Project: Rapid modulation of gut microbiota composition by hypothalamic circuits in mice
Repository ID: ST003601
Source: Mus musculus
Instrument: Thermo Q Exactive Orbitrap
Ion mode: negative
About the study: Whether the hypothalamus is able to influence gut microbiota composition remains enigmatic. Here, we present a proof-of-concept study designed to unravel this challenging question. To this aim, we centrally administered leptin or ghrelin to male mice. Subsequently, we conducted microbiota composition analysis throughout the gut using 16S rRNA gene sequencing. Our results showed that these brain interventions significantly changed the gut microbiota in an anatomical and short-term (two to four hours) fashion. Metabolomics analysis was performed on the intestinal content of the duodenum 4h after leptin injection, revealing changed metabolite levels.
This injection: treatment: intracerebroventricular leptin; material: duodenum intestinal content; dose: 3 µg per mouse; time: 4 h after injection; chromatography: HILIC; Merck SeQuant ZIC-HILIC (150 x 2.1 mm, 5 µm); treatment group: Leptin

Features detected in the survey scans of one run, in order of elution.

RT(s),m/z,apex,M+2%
515,158.0582,6.4e4,-
515,193.0364,6.4e4,-
515,114.0209,6.1e4,-
515,567.3511,5.9e4,-
515,162.9835,5.6e4,-
515,160.0626,5.2e4,-
515,168.0675,4.4e4,-
515,115.0413,4.1e4,-
515,165.0314,3.9e4,-
515,149.9988,3.9e4,-
515,92.0351,3.4e4,-
518,254.0154,6.3e5,-
518,294.6013,5.8e5,-
518,154.9998,5.2e5,-
518,68.9958,5.0e5,-
518,322.1540,4.2e5,-
518,296.6169,3.5e5,-
518,190.9293,2.6e5,-
518,407.2064,2.2e5,-
518,442.2673,1.7e5,-
518,182.9977,1.6e5,-
518,232.9315,1.1e5,-
518,289.0690,1.1e5,-
518,528.2371,9.1e4,-
518,144.9930,8.9e4,-
518,327.0938,8.6e4,-
518,138.0321,7.1e4,-
518,124.9562,7.0e4,-
518,138.0209,6.5e4,-
518,140.0365,5.2e4,-
518,90.9854,5.0e4,-
518,415.2028,4.7e4,-
518,118.9053,4.7e4,-
518,475.2203,4.4e4,-
518,182.9232,3.5e4,-
518,114.9911,3.1e4,-
522,468.2827,3.8e5,-
522,857.6782,3.5e5,-
522,288.6193,2.5e5,-
522,443.2510,1.6e5,-
522,482.2981,1.5e5,-
522,391.1987,1.4e5,-
522,146.9397,9.3e4,-
522,183.0052,8.4e4,-
522,80.9656,6.7e4,-
522,571.3454,6.2e4,-
522,121.0056,5.2e4,-
522,100.0049,4.9e4,-
522,117.0571,4.1e4,-
522,109.0420,4.0e4,-
522,181.0377,3.2e4,-
525,437.2173,7.9e5,31
525,401.2406,7.8e5,-
525,316.1880,5.8e5,-
525,387.2249,4.6e5,-
525,237.1014,4.6e5,-
525,423.2016,4.4e5,-
525,425.1988,1.6e5,-
525,513.3029,9.6e4,-
525,244.1191,7.0e4,-
525,91.0187,5.6e4,-
528,343.1991,3.3e5,-
528,379.1757,3.0e5,-
528,124.0165,1.6e5,-
528,298.1771,1.1e5,-
531,358.1985,6.7e5,-
531,233.0968,5.8e5,-
531,271.0853,4.1e5,-
531,449.2168,3.4e5,-
531,242.0785,3.2e5,-
531,393.1909,3.2e5,-
531,413.2409,2.6e5,-
531,440.2511,1.6e5,-
531,395.1887,1.1e5,-
531,133.0228,6.4e4,-
535,451.2162,7.4e5,-
535,329.1467,6.1e5,-
535,365.1238,5.3e5,-
535,192.0346,4.3e5,-
535,498.2925,3.0e5,-
535,211.0022,2.8e5,-
535,304.1336,2.8e5,-
535,340.1107,2.6e5,-
535,425.1632,2.5e5,-
535,453.2126,2.2e5,-
535,245.0070,2.0e5,-
535,194.0135,1.9e5,-
535,174.0466,1.8e5,-
535,429.2359,1.7e5,-
535,389.1871,1.4e5,-
535,472.2775,1.3e5,-
535,176.0438,1.2e5,-
535,394.1755,1.2e5,-
535,82.9533,8.6e4,-
535,212.9992,8.2e4,-
535,424.2054,6.9e4,-
535,247.0040,5.6e4,-
538,90.9809,3.2e5,-
538,295.6091,2.3e5,-
538,514.3062,1.8e5,-
538,350.1729,1.4e5,-
538,386.1487,1.2e5,-
538,473.2619,8.3e4,-
538,465.2123,5.4e4,-
538,166.0156,3.9e4,-
538,222.0270,3.7e4,-
541,514.2840,5.0e5,-
541,566.3474,4.9e5,-
541,90.9804,1.8e5,-
541,269.1087,1.8e5,-
541,359.2027,1.1e5,-
541,90.9859,6.3e4,-
544,267.1116,6.2e5,-
544,467.2277,3.4e5,-
544,431.2515,3.0e5,-
544,657.3266,1.4e5,-
544,356.1579,1.2e5,-
544,80.9945,7.7e4,-
544,334.1441,7.2e4,-
544,125.9301,6.8e4,-
544,226.0129,4.9e4,-
548,381.2144,6.1e5,-
548,384.1369,6.0e5,-
548,288.9752,4.5e5,-
548,272.1614,4.4e5,-
548,428.2517,4.3e5,-
548,308.1383,4.1e5,25
548,217.1198,3.5e5,-
548,458.2617,2.4e5,-
548,389.1680,2.0e5,-
548,494.2383,1.9e5,-
548,284.0905,1.9e5,-
548,248.1141,1.9e5,-
548,464.2285,1.7e5,-
548,328.1880,1.4e5,-
548,417.1914,1.2e5,-
548,320.1384,8.0e4,-
548,472.2413,7.3e4,-
548,202.9526,6.2e4,-
551,154.0588,5.4e5,-
551,74.9404,5.2e5,-
551,301.0962,4.9e5,-
551,275.0538,4.6e5,-
551,181.0728,3.9e5,-
551,185.0232,3.0e5,-
551,484.2778,2.5e5,-
551,401.2043,2.5e5,-
551,127.9447,2.4e5,-
551,92.9287,2.3e5,-
551,134.8960,2.3e5,-
551,228.0107,2.3e5,-
551,153.8698,1.9e5,-
551,200.9555,1.8e5,-
551,515.2871,1.6e5,-
551,155.8668,1.4e5,-
551,84.9766,1.4e5,-
551,230.0074,9.9e4,-
551,597.3257,7.7e4,-
551,187.0205,7.1e4,-
551,136.8929,6.3e4,-
551,261.0251,5.6e4,-
554,80.9780,3.5e5,-
554,500.2722,1.4e5,-
554,94.9259,1.3e5,-
554,90.9932,7.9e4,-
557,161.0466,7.1e5,-
557,71.0139,6.5e5,-
557,113.0258,4.5e5,-
557,193.8162,4.2e5,-
557,143.0361,3.6e5,-
557,80.9655,3.3e5,-
557,160.8361,2.9e5,-
557,160.8371,2.8e5,-
557,207.8372,2.5e5,-
557,258.8186,2.4e5,-
557,253.8269,2.4e5,-
557,205.8404,2.1e5,-
557,284.1614,2.1e5,-
557,147.0310,2.0e5,-
557,168.9822,1.9e5,-
557,191.0206,1.9e5,-
557,369.2146,9.7e4,-
557,91.9907,8.6e4,-
557,340.1463,8.1e4,-
557,162.7849,3.9e4,-
561,119.0362,7.2e5,-
561,134.8664,6.4e5,-
561,86.0001,5.0e5,-
561,135.0325,2.9e5,-
561,133.0102,2.4e5,-
561,219.8457,2.4e5,-
561,317.0648,2.2e5,-
561,295.1064,1.5e5,-
561,135.9721,1.5e5,-
561,210.9839,1.4e5,-
561,125.8740,1.1e5,-
561,96.9705,9.6e4,-
561,96.0100,9.2e4,-
561,313.0778,8.1e4,-
561,222.9033,7.5e4,-
